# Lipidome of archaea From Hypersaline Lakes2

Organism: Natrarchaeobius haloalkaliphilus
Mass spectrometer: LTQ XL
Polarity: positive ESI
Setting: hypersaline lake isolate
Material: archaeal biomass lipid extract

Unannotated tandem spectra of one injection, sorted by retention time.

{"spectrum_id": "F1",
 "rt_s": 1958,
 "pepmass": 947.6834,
 "x": [221.2178, 265.2512, 267.2082, 313.3808, 353.2909, 357.2244, 358.3142, 397.4448, 441.2539, 485.3950, 529.4243, 573.2739, 595.4847, 617.4651, 639.5829, 665.4239, 683.5687, 723.4362, 724.3832, 727.6699, 753.3380, 771.4528, 797.5905, 815.6566, 859.7207, 860.6086, 903.5971, 904.6880],
 "int": [426, 876, 274, 729, 667, 1000, 205, 652, 600, 521, 409, 492, 212, 209, 224, 226, 279, 905, 372, 204, 212, 211, 184, 330, 687, 204, 768, 422]}

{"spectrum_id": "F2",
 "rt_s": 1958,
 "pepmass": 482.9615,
 "x": [133.1295, 177.2196, 221.2516, 229.8088, 243.1757, 251.7687, 265.2583, 287.2057, 309.1587, 313.3668, 319.9624, 338.4122, 341.7418, 353.3091, 357.2458, 370.9294, 372.0118, 384.3137, 385.9892, 438.9270, 459.3305, 460.7718, 464.3932, 465.4135, 473.7992, 474.4434, 475.0515, 476.1535],
 "int": [119, 159, 368, 324, 173, 177, 212, 61, 67, 146, 157, 64, 219, 64, 142, 1000, 64, 216, 102, 53, 154, 118, 50, 102, 81, 262, 131, 57]}

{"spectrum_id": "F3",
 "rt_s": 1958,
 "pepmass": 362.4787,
 "x": [89.0622, 177.1367, 177.8984, 195.1931, 199.1237, 199.8972, 221.2581, 243.2056, 243.9294, 265.1822, 265.8760, 287.1265, 309.2535, 318.3527],
 "int": [142, 369, 57, 57, 515, 41, 1000, 459, 59, 222, 48, 31, 44, 157]}

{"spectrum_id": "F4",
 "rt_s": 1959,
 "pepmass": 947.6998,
 "x": [221.1990, 265.0918, 309.2350, 313.3785, 353.3572, 356.7598, 357.3691, 397.2991, 441.3135, 485.3798, 529.3875, 573.3992, 617.3577, 621.4178, 635.4142, 639.5704, 661.5868, 683.6827, 723.5345, 724.6506, 727.6510, 753.7346, 771.7007, 815.7288, 841.3965, 859.5813, 860.6928, 903.6929],
 "int": [264, 554, 789, 855, 533, 191, 1000, 565, 483, 623, 382, 268, 373, 158, 240, 193, 166, 180, 972, 194, 191, 159, 221, 178, 173, 821, 214, 639]}

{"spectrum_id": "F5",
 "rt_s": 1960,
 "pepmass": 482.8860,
 "x": [133.1513, 177.1753, 199.2440, 221.2386, 230.2730, 273.8170, 309.2659, 313.3850, 319.9098, 340.3443, 341.7357, 353.4090, 357.1969, 362.4156, 370.9516, 385.7783, 439.0831, 459.2946, 460.3194, 461.1286, 474.5088],
 "int": [82, 90, 71, 208, 46, 92, 44, 67, 62, 29, 126, 29, 86, 1000, 558, 33, 68, 66, 32, 71, 201]}

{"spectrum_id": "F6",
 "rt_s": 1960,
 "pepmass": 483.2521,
 "x": [177.1719, 199.1697, 221.1461, 221.9928, 251.7908, 265.2719, 273.7839, 309.2279, 313.3427, 319.8654, 341.9452, 349.0538, 353.3206, 357.2688, 358.3082, 370.9957, 371.9095, 384.2903, 397.2823, 439.0887, 459.2465, 460.2765, 461.1846, 465.4489, 467.3304, 474.2579, 475.0899, 476.2575],
 "int": [97, 86, 283, 70, 153, 205, 124, 80, 118, 129, 282, 43, 38, 153, 36, 1000, 51, 216, 42, 109, 117, 42, 78, 79, 63, 383, 153, 127]}

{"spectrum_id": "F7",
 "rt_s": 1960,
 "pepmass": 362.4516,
 "x": [133.1228, 177.2018, 199.1030, 199.8134, 221.1458, 221.7920, 239.2045, 243.2771, 265.2811, 287.0020, 296.9699, 309.1095, 318.1968, 318.8499, 319.8334, 340.2819, 341.0499],
 "int": [391, 549, 503, 122, 1000, 218, 21, 556, 358, 28, 25, 52, 153, 32, 98, 77, 67]}

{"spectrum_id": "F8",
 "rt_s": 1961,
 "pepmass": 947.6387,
 "x": [221.2655, 265.1795, 267.1996, 309.3058, 313.2940, 314.2899, 353.3288, 357.2664, 397.3403, 441.4246, 485.3439, 529.4315, 573.4593, 577.2996, 595.6694, 617.2755, 639.4940, 709.1433, 723.4872, 724.5825, 727.3755, 753.3957, 771.7484, 841.3036, 859.5344, 860.7100, 903.6694, 904.7086],
 "int": [209, 686, 168, 789, 691, 177, 365, 1000, 511, 435, 622, 365, 391, 169, 316, 258, 334, 175, 808, 234, 201, 191, 165, 200, 766, 216, 560, 206]}

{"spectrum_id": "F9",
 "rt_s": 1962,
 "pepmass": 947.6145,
 "x": [221.2240, 265.2560, 309.2664, 311.2560, 313.3907, 353.3682, 357.2462, 397.2631, 399.3536, 441.3576, 485.4284, 529.3248, 573.3639, 577.0897, 595.7044, 617.4816, 661.3117, 683.4431, 709.3315, 723.4684, 724.6164, 815.6855, 841.6124, 859.5786, 860.5662, 903.5577, 904.7202, 927.6241],
 "int": [258, 491, 392, 156, 444, 503, 950, 544, 127, 338, 359, 292, 279, 122, 122, 242, 169, 189, 144, 1000, 378, 157, 143, 618, 256, 501, 189, 128]}

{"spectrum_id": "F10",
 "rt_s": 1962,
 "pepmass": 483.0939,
 "x": [133.1297, 177.1481, 229.8015, 243.1541, 251.7713, 265.2981, 287.1840, 295.7776, 309.2781, 313.3845, 319.9644, 341.8893, 349.1148, 353.1662, 357.3661, 362.4482, 370.7651, 371.4486, 375.4287, 385.7576, 439.1029, 459.3699, 460.8023, 461.6645, 473.8219, 474.5554],
 "int": [81, 88, 134, 67, 84, 114, 27, 21, 36, 72, 84, 188, 27, 45, 55, 1000, 361, 128, 21, 37, 59, 80, 62, 25, 21, 229]}

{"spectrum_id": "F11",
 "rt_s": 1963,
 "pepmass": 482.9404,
 "x": [133.1602, 155.1113, 177.1084, 199.1279, 251.7855, 265.2783, 283.1863, 309.2982, 313.2968, 319.8510, 341.9801, 353.0410, 357.3231, 362.4481, 370.9217, 371.9721, 384.2519, 439.0861, 459.2860, 461.1255, 463.2227, 464.5396, 465.3496, 467.3421, 473.3544, 474.3448, 475.0861, 475.9483],
 "int": [86, 31, 93, 56, 93, 91, 43, 39, 75, 53, 160, 44, 82, 1000, 577, 51, 143, 67, 74, 64, 36, 31, 61, 53, 61, 203, 59, 48]}

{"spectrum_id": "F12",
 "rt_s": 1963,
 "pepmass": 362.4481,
 "x": [89.1133, 177.1009, 199.1532, 221.2226, 239.2504, 243.2485, 265.1367, 266.0271, 296.0636, 309.3018, 318.2533, 319.2233, 319.8977, 340.3906],
 "int": [103, 306, 516, 1000, 23, 355, 228, 30, 31, 27, 91, 23, 36, 221]}

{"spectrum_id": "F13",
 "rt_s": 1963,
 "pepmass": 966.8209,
 "x": [221.1552, 265.1592, 309.3227, 313.2251, 353.3813, 357.1966, 397.1961, 441.4431, 485.3860, 529.3269, 573.4308, 723.5319, 903.6997, 947.6321, 948.6652, 949.7190, 950.7169],
 "int": [27, 39, 38, 37, 44, 58, 31, 26, 25, 32, 27, 37, 25, 1000, 517, 150, 28]}

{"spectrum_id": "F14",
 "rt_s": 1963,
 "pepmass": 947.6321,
 "x": [221.2007, 265.2772, 267.3130, 309.2339, 311.2035, 353.3762, 357.1701, 397.3169, 441.4122, 445.3174, 485.3974, 529.3543, 551.6550, 573.4121, 595.5342, 617.2573, 621.5385, 639.6563, 661.4045, 723.5583, 724.6179, 771.6193, 797.0529, 815.8032, 841.4374, 859.5124, 860.6213, 903.7678],
 "int": [421, 599, 218, 644, 224, 650, 1000, 403, 286, 143, 460, 377, 139, 259, 145, 147, 166, 199, 240, 656, 161, 140, 140, 214, 178, 711, 302, 603]}

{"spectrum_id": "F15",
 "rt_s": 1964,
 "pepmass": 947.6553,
 "x": [221.2673, 265.2395, 267.3214, 309.3107, 313.3268, 353.2681, 357.2632, 358.3306, 397.3125, 441.3074, 485.3820, 489.4080, 529.4636, 533.2940, 573.3230, 577.3643, 683.5833, 723.5401, 727.5997, 771.6830, 815.7319, 841.4896, 859.6203, 860.5957, 903.7994, 904.7474, 927.6458, 928.8400],
 "int": [238, 653, 218, 521, 627, 414, 863, 259, 542, 491, 625, 148, 380, 160, 279, 301, 264, 1000, 222, 198, 216, 186, 525, 141, 533, 180, 238, 244]}

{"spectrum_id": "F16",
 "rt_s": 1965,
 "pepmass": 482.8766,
 "x": [133.1415, 177.2065, 199.2289, 221.1568, 221.8405, 229.7759, 243.1487, 251.7721, 265.2723, 309.2907, 313.2891, 319.9708, 340.3477, 341.7815, 342.3974, 353.2397, 357.2984, 362.4386, 363.3609, 363.9846, 370.9304, 385.8817, 439.1079, 459.4741, 460.7511, 472.5518, 473.6609, 474.5606],
 "int": [102, 101, 73, 186, 35, 196, 114, 96, 143, 43, 78, 55, 55, 122, 36, 51, 82, 1000, 33, 95, 661, 54, 39, 78, 57, 37, 43, 157]}

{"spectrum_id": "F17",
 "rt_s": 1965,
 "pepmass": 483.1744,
 "x": [133.0641, 177.1042, 199.1783, 221.2497, 229.7639, 251.7837, 265.1162, 273.7806, 283.2578, 313.3389, 319.8804, 340.3808, 341.9172, 353.2278, 357.2811, 362.4338, 370.9647, 371.9766, 384.2991, 438.8322, 459.4325, 460.8088, 463.3994, 465.3536, 466.2482, 467.5489, 474.4883, 475.7741],
 "int": [90, 85, 82, 177, 168, 86, 89, 93, 47, 74, 97, 42, 153, 45, 97, 1000, 510, 51, 168, 49, 85, 59, 43, 90, 41, 81, 358, 159]}

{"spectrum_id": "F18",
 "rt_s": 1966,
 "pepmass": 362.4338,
 "x": [133.1387, 178.2276, 199.1690, 199.9256, 221.2201, 222.2744, 230.2844, 309.8959, 319.6751, 353.3817],
 "int": [323, 42, 431, 130, 1000, 68, 26, 20, 75, 26]}

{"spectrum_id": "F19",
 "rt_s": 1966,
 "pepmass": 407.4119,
 "x": [360.3809, 361.4249],
 "int": [1000, 247]}

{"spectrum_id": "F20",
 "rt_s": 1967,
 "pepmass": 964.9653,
 "x": [221.1645, 265.2877, 309.2870, 313.2995, 353.2559, 397.2905, 441.2678, 485.3486, 529.3239, 573.4312, 723.5156, 903.6728, 927.7335, 945.6436, 947.1193, 947.7339, 948.7009],
 "int": [28, 43, 59, 39, 44, 51, 40, 29, 28, 25, 39, 26, 45, 60, 109, 1000, 500]}

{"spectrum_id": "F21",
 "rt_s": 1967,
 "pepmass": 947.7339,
 "x": [219.0841, 265.3110, 309.2643, 311.3060, 313.3758, 353.3431, 357.3223, 397.3665, 441.3035, 485.3669, 529.3749, 573.5400, 595.6595, 617.5311, 621.3018, 635.5399, 661.4111, 683.4949, 709.5143, 723.4521, 724.5029, 815.6387, 859.5652, 860.6660, 903.6118, 904.7560, 927.6151, 929.0190],
 "int": [181, 710, 480, 299, 1000, 590, 854, 523, 491, 379, 327, 272, 218, 235, 195, 167, 279, 159, 169, 888, 202, 330, 369, 221, 668, 404, 299, 234]}

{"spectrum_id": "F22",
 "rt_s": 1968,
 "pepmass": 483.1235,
 "x": [133.1393, 177.1556, 195.2004, 221.2698, 229.7405, 251.8091, 265.2353, 273.7831, 287.2908, 309.2750, 313.3242, 314.3502, 319.7323, 340.2486, 341.2058, 342.0078, 353.2122, 357.3023, 362.4214, 370.7328, 371.4065, 375.2865, 386.4534, 430.1472, 439.0655, 459.4393, 461.0640],
 "int": [77, 77, 21, 179, 150, 86, 67, 100, 21, 48, 71, 22, 34, 39, 21, 126, 45, 85, 1000, 492, 180, 27, 22, 26, 54, 67, 93]}

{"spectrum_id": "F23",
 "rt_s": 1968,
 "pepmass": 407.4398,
 "x": [360.4236, 361.4011],
 "int": [1000, 269]}

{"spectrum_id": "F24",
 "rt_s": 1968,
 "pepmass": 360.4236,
 "x": [177.1292, 301.0422, 319.0519, 358.1805],
 "int": [1000, 232, 592, 880]}

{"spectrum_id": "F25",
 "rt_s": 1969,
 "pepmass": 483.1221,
 "x": [133.1774, 177.1971, 199.1852, 243.2999, 251.8661, 265.2092, 265.8607, 273.7522, 283.3219, 309.1968, 313.3459, 340.3802, 342.0222, 357.2718, 370.9573, 371.9529, 384.3246, 439.1255, 459.2799, 461.1892, 464.2929, 465.2597, 466.3367, 467.4155, 473.3276, 474.3224, 475.0490, 475.8768],
 "int": [185, 107, 116, 139, 122, 127, 83, 101, 80, 77, 115, 82, 289, 126, 1000, 94, 370, 89, 82, 90, 84, 207, 106, 146, 126, 519, 145, 293]}

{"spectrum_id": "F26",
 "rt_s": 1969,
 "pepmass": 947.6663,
 "x": [265.1562, 267.2596, 309.2435, 311.3433, 313.2610, 353.2121, 355.1853, 357.2781, 397.3208, 441.3562, 485.3734, 529.3596, 533.3931, 573.4186, 617.3428, 635.4459, 661.4468, 665.3574, 679.4430, 683.4928, 705.5604, 723.5098, 727.6736, 753.2115, 859.6826, 903.6558, 904.7068, 927.6161],
 "int": [491, 209, 489, 142, 529, 514, 201, 1000, 339, 494, 443, 348, 125, 266, 209, 134, 127, 211, 153, 138, 138, 546, 203, 131, 602, 330, 189, 318]}

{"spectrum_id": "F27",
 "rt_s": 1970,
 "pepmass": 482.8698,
 "x": [133.1425, 177.1400, 199.1498, 221.2590, 229.8101, 243.1612, 251.7618, 265.1561, 267.2995, 273.8054, 309.2342, 313.3114, 318.1708, 319.7244, 340.2139, 341.1612, 341.9901, 349.0293, 353.2884, 357.3770, 362.4393, 370.9274, 371.8588, 439.0862, 459.4235, 461.1325, 473.2493, 474.4810],
 "int": [83, 81, 51, 187, 101, 97, 86, 101, 43, 96, 51, 91, 30, 38, 38, 40, 147, 39, 49, 77, 1000, 521, 31, 55, 60, 61, 75, 190]}

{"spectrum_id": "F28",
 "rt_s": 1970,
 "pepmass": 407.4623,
 "x": [360.4197, 361.4278],
 "int": [1000, 238]}

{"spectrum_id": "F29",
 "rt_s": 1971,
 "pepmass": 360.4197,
 "x": [301.0439, 316.2149, 318.5473, 345.5182],
 "int": [927, 176, 479, 1000]}

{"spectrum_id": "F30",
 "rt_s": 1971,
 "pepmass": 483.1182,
 "x": [133.1764, 177.1992, 229.8618, 243.1252, 251.7821, 265.1528, 283.2672, 309.3007, 313.2632, 319.9991, 341.0100, 341.8146, 348.9238, 357.1540, 370.9933, 371.9097, 384.3077, 385.3379, 459.4789, 460.7015, 463.1857, 465.3498, 466.4348, 467.4802, 472.5202, 473.8733, 474.6623, 475.8364],
 "int": [151, 158, 272, 103, 193, 154, 79, 115, 122, 128, 87, 186, 73, 114, 1000, 101, 421, 84, 88, 95, 79, 246, 86, 173, 155, 323, 295, 415]}

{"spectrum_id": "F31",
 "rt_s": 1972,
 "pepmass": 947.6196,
 "x": [221.0607, 265.2617, 267.2309, 309.2805, 311.3263, 313.3534, 353.2493, 355.3585, 357.2385, 358.3792, 397.3037, 441.3809, 485.4529, 529.2835, 573.3139, 617.5290, 639.3973, 723.5102, 753.4221, 771.5595, 815.6232, 841.5031, 859.7351, 860.7300, 903.6437, 904.7612, 927.4984, 928.5098],
 "int": [340, 513, 345, 533, 224, 583, 897, 256, 1000, 163, 517, 564, 389, 559, 356, 178, 172, 915, 185, 188, 210, 222, 498, 250, 674, 185, 656, 206]}

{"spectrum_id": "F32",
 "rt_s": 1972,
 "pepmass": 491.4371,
 "x": [235.1010, 277.1763, 278.1559, 370.8015, 473.2779, 474.5308, 475.4090, 481.0086, 481.9909, 482.8395, 483.5833],
 "int": [61, 67, 26, 28, 34, 41, 34, 29, 104, 1000, 507]}

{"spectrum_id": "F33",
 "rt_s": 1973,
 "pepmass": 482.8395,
 "x": [133.1530, 177.2252, 207.7809, 221.2755, 229.8336, 243.3032, 265.2679, 273.7694, 287.1887, 295.9664, 309.1494, 313.3839, 319.7511, 341.7675, 348.7133, 353.2744, 357.3037, 363.6953, 370.9973, 371.8759, 415.3682, 438.8633, 459.3732, 460.9955, 472.7197, 473.5751, 474.4411, 475.0572],
 "int": [182, 154, 127, 354, 240, 172, 217, 127, 51, 55, 81, 125, 99, 299, 82, 88, 124, 133, 1000, 80, 36, 115, 117, 164, 114, 166, 209, 64]}

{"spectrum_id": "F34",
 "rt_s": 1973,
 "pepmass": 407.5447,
 "x": [149.0631, 155.1686, 195.0882, 220.0907, 230.2287, 235.2051, 239.2196, 255.0983, 257.3154, 266.1952, 293.2015, 340.7879, 347.1176, 348.2338, 349.3049, 354.3640, 363.6991, 365.4302, 371.3039, 372.8857, 387.4229, 388.4142, 389.2283, 390.2955, 391.2772, 399.3970, 400.0849, 405.7396],
 "int": [109, 120, 73, 99, 69, 69, 381, 93, 75, 66, 140, 83, 238, 127, 72, 234, 285, 186, 110, 87, 73, 123, 485, 195, 1000, 189, 98, 938]}

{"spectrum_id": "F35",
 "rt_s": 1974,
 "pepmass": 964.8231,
 "x": [221.0903, 265.2352, 267.2882, 309.2749, 313.2520, 353.1746, 357.3101, 397.3438, 441.2931, 485.4077, 529.3661, 573.4039, 723.3918, 859.6091, 903.5710, 927.7466, 928.6001, 945.7126, 947.6667, 948.6856],
 "int": [20, 61, 23, 54, 49, 43, 51, 35, 39, 29, 22, 21, 36, 21, 30, 58, 22, 107, 1000, 411]}

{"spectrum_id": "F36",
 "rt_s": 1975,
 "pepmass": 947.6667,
 "x": [221.2268, 265.2552, 309.3640, 313.3876, 353.3364, 357.3127, 397.4050, 441.3024, 485.4077, 529.3198, 573.4404, 617.5552, 639.4890, 679.6152, 709.4954, 723.4641, 724.4760, 727.5451, 753.4094, 815.6321, 841.4981, 859.7372, 860.6387, 903.5789, 904.4785, 927.6107, 928.7761, 929.5137],
 "int": [298, 549, 465, 467, 572, 787, 336, 450, 357, 470, 187, 184, 171, 151, 169, 1000, 150, 224, 190, 149, 173, 359, 218, 407, 221, 743, 372, 144]}

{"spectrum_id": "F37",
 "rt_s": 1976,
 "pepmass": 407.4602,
 "x": [360.3793, 361.4444],
 "int": [1000, 236]}

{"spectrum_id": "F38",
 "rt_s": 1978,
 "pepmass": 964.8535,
 "x": [221.1291, 265.2634, 267.2431, 309.2838, 313.3767, 353.2144, 357.1761, 397.3683, 399.3427, 441.2930, 485.3802, 529.2712, 573.3564, 723.3940, 859.7251, 903.6229, 927.5767, 928.6645, 945.6440, 946.9318, 947.7586, 948.7820],
 "int": [28, 54, 35, 50, 49, 51, 53, 40, 24, 38, 31, 27, 21, 43, 31, 29, 69, 31, 124, 134, 1000, 473]}

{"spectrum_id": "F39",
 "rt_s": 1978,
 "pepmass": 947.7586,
 "x": [221.1648, 265.3172, 267.2121, 309.2505, 311.3664, 313.2621, 353.3243, 355.3234, 357.2347, 397.3366, 399.2779, 441.3443, 485.4691, 529.3666, 573.4503, 595.5102, 661.6078, 683.7321, 723.4982, 771.6279, 815.6997, 841.4691, 859.6114, 860.7012, 903.6509, 904.6816, 927.7562, 928.6631],
 "int": [334, 403, 312, 640, 265, 704, 259, 133, 873, 377, 230, 376, 371, 261, 252, 166, 192, 145, 678, 198, 196, 144, 491, 152, 685, 158, 1000, 252]}

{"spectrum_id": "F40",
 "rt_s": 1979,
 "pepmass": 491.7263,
 "x": [235.1502, 277.2370, 278.1943, 371.0788, 473.0151, 474.2339, 475.2898, 481.1638, 482.8122, 483.5758, 484.5842],
 "int": [121, 40, 29, 32, 48, 21, 64, 56, 1000, 467, 31]}

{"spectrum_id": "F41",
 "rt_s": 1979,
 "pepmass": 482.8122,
 "x": [133.1382, 221.2157, 229.7634, 243.1583, 251.7573, 265.2428, 309.1329, 311.3679, 313.3842, 318.7592, 320.0335, 340.3732, 341.8559, 348.7656, 353.2167, 355.3466, 357.3563, 370.8867, 371.9201, 386.0031, 439.1267, 459.4379, 460.7910, 461.7736, 472.5478, 473.4977, 474.4936, 476.3785],
 "int": [164, 349, 298, 160, 185, 151, 117, 90, 122, 46, 73, 272, 394, 66, 89, 53, 102, 1000, 61, 154, 53, 152, 164, 67, 243, 108, 502, 55]}

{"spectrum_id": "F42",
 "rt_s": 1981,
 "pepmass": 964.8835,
 "x": [221.2178, 265.1605, 309.3550, 311.2483, 313.2870, 353.2589, 357.3204, 397.2247, 399.3752, 441.2523, 485.2867, 529.4596, 573.3508, 723.4328, 859.5192, 927.5965, 928.6479, 929.4962, 945.5446, 946.8406, 947.7121, 948.7112],
 "int": [35, 43, 45, 25, 43, 38, 59, 42, 21, 32, 32, 33, 21, 39, 21, 84, 39, 20, 171, 86, 1000, 461]}

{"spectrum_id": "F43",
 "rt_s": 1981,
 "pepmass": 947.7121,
 "x": [221.2049, 265.2122, 267.3016, 309.1596, 311.2269, 313.3548, 353.3471, 355.3724, 357.3306, 397.3207, 441.3899, 442.2764, 485.4112, 529.3257, 617.3535, 639.5287, 661.4572, 683.5405, 709.3787, 723.5223, 727.6042, 815.5360, 859.7141, 903.7107, 904.7678, 927.6140, 928.6512, 929.7004],
 "int": [305, 255, 308, 608, 175, 391, 581, 365, 696, 335, 292, 151, 375, 180, 340, 176, 188, 153, 310, 1000, 144, 144, 333, 480, 164, 896, 339, 172]}

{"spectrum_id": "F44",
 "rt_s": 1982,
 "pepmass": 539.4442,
 "x": [133.1695, 134.1588, 177.0870, 213.0973, 221.2330, 257.2798, 265.1624, 283.2878, 301.1875, 302.2483, 309.1914, 327.4008, 345.1648, 353.2952, 363.3420, 371.3261, 372.4463, 407.4417, 433.3282, 451.3747, 452.3912, 495.3982, 496.4679, 521.2202, 522.1890],
 "int": [383, 28, 355, 64, 219, 472, 238, 92, 460, 80, 144, 69, 50, 99, 29, 1000, 145, 42, 30, 322, 76, 248, 55, 47, 24]}

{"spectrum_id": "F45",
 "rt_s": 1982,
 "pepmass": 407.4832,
 "x": [361.4099, 362.3801, 363.4234, 389.3545, 391.3626, 405.3663],
 "int": [1000, 178, 25, 34, 24, 25]}

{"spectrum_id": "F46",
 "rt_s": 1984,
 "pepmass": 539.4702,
 "x": [117.1160, 133.1561, 177.1529, 178.2237, 179.2240, 213.0763, 221.1229, 222.2355, 257.2265, 258.2246, 265.2656, 266.2679, 283.2564, 301.2862, 302.2759, 309.2159, 327.3764, 345.1536, 353.2680, 363.4420, 371.3246, 372.3052, 433.1940, 451.4809, 452.4392, 495.3960, 496.5001, 521.2326],
 "int": [57, 381, 364, 23, 25, 70, 219, 27, 532, 75, 204, 31, 95, 493, 72, 162, 87, 38, 150, 33, 1000, 159, 25, 351, 70, 262, 56, 39]}

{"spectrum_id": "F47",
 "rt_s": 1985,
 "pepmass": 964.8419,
 "x": [221.2239, 265.2954, 309.1461, 311.3197, 353.3941, 357.2666, 397.3094, 399.3427, 441.3165, 485.3649, 529.3514, 573.3997, 617.2639, 723.4566, 724.5972, 859.5682, 903.8497, 927.6602, 928.5972, 945.6788, 947.1691, 947.8248, 948.7238],
 "int": [42, 55, 57, 26, 53, 65, 42, 26, 43, 47, 25, 28, 25, 58, 22, 34, 23, 119, 59, 212, 343, 1000, 480]}

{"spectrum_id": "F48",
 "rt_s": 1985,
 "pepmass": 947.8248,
 "x": [221.2554, 265.2796, 309.2667, 311.3630, 313.1612, 353.2581, 355.3043, 357.2507, 358.4130, 397.1813, 399.4254, 441.4005, 485.1143, 529.3875, 573.3914, 617.4993, 639.3857, 664.9636, 723.5512, 724.6135, 771.5078, 815.7068, 839.4894, 859.5953, 903.8021, 904.7604, 927.6792, 928.6467],
 "int": [255, 435, 367, 371, 478, 474, 131, 715, 163, 586, 200, 271, 259, 308, 156, 210, 131, 214, 631, 211, 130, 191, 147, 286, 405, 182, 1000, 272]}

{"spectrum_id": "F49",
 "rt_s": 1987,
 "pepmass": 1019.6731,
 "x": [265.2505, 309.2756, 341.3358, 353.3040, 385.3504, 397.2912, 441.3740, 485.3022, 529.5344, 573.4780, 617.2576, 649.4274, 667.7167, 679.6281, 755.7167, 767.5049, 768.4568, 781.4661, 799.6944, 869.6343, 887.7427, 913.4390, 931.7565, 932.6926, 957.9035, 975.5571, 976.4777, 999.7470],
 "int": [424, 292, 443, 509, 1000, 457, 433, 213, 223, 266, 175, 141, 240, 165, 200, 826, 209, 130, 178, 152, 153, 143, 540, 266, 134, 484, 126, 132]}

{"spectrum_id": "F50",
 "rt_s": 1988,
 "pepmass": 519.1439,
 "x": [177.2245, 199.2196, 221.2514, 243.2475, 251.7136, 265.1927, 273.7281, 287.1072, 295.8715, 309.1965, 333.7159, 340.1588, 341.4167, 353.3131, 355.8140, 378.0011, 384.4711, 385.4502, 386.3275, 392.9546, 393.8794, 397.4303, 399.9152, 403.7533, 475.0382, 497.0876, 503.4785, 510.5010],
 "int": [134, 99, 198, 158, 207, 90, 100, 35, 73, 49, 128, 30, 140, 46, 181, 171, 996, 144, 45, 1000, 30, 26, 80, 27, 56, 115, 100, 92]}

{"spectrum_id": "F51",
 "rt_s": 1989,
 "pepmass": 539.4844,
 "x": [117.1211, 133.1329, 134.1545, 161.0793, 177.1246, 178.1872, 221.1491, 257.2206, 258.1831, 265.1749, 266.2515, 283.2142, 301.2516, 302.3138, 309.2760, 327.2749, 345.3470, 353.2171, 354.3368, 363.4079, 371.3109, 372.3882, 433.4173, 451.3823, 452.5000, 495.5058, 496.4964, 521.1496],
 "int": [62, 478, 27, 86, 396, 31, 279, 516, 66, 283, 35, 94, 559, 92, 147, 109, 62, 109, 36, 31, 1000, 140, 39, 389, 77, 276, 78, 47]}
